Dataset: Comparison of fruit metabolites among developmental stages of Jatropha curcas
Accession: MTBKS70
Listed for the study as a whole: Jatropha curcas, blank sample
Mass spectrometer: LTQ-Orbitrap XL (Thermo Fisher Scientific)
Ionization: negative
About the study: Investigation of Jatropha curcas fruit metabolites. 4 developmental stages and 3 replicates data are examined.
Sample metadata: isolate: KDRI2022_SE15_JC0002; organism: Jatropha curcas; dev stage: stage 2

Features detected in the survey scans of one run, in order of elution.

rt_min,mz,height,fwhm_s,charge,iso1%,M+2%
40.41,445.235,1.3e5,39,1,20,-
40.47,825.386,2.8e5,14,1,43,-
40.47,1306.602,1.3e5,12,1,77,-
40.47,483.256,1.2e5,40,-,-,-
40.49,279.232,3.4e5,14,1,16,-
40.49,953.561,2.4e5,10,1,51,-
40.52,960.555,7.6e5,13,1,53,17
40.52,993.592,2.0e5,10,1,61,-
40.55,1004.569,1.6e5,8,1,52,-
40.58,736.276,1.8e5,20,1,46,74
40.58,866.420,1.2e5,15,-,-,-
40.58,486.278,1.1e5,35,-,-,-
40.60,1011.563,5.5e5,10,1,53,19
40.60,1044.599,1.4e5,8,1,70,-
40.60,876.393,1.2e5,15,1,51,-
40.63,1000.586,8.6e5,15,1,53,16
40.63,552.284,1.3e5,18,-,-,-
40.66,865.416,2.5e5,13,-,-,-
40.66,483.285,2.0e5,13,-,-,-
40.69,832.380,2.9e5,39,-,-,-
40.69,307.191,1.4e5,12,-,-,-
40.72,255.232,8.6e5,32,1,17,-
40.72,339.199,1.9e5,37,1,26,-
40.72,1097.665,1.0e5,39,-,-,-
40.74,929.500,2.9e5,12,1,46,-
40.74,1313.597,2.9e5,37,1,67,23
40.74,483.251,1.5e5,13,-,-,-
40.74,381.230,1.1e5,42,-,-,-
40.77,551.259,1.5e5,23,-,-,-
40.77,589.232,1.4e5,10,1,22,54
40.80,997.584,5.1e5,12,1,48,15
40.80,405.240,2.0e5,13,-,-,-
40.80,549.282,1.9e5,12,-,-,-
40.80,733.274,1.7e5,10,1,33,64
40.80,718.372,1.6e5,10,1,46,-
40.83,862.414,2.4e5,13,1,43,-
40.85,461.217,1.6e5,18,-,-,-
40.85,449.230,1.2e5,17,-,-,-
40.85,833.383,1.1e5,35,-,-,-
40.88,430.972,1.2e5,15,-,-,-
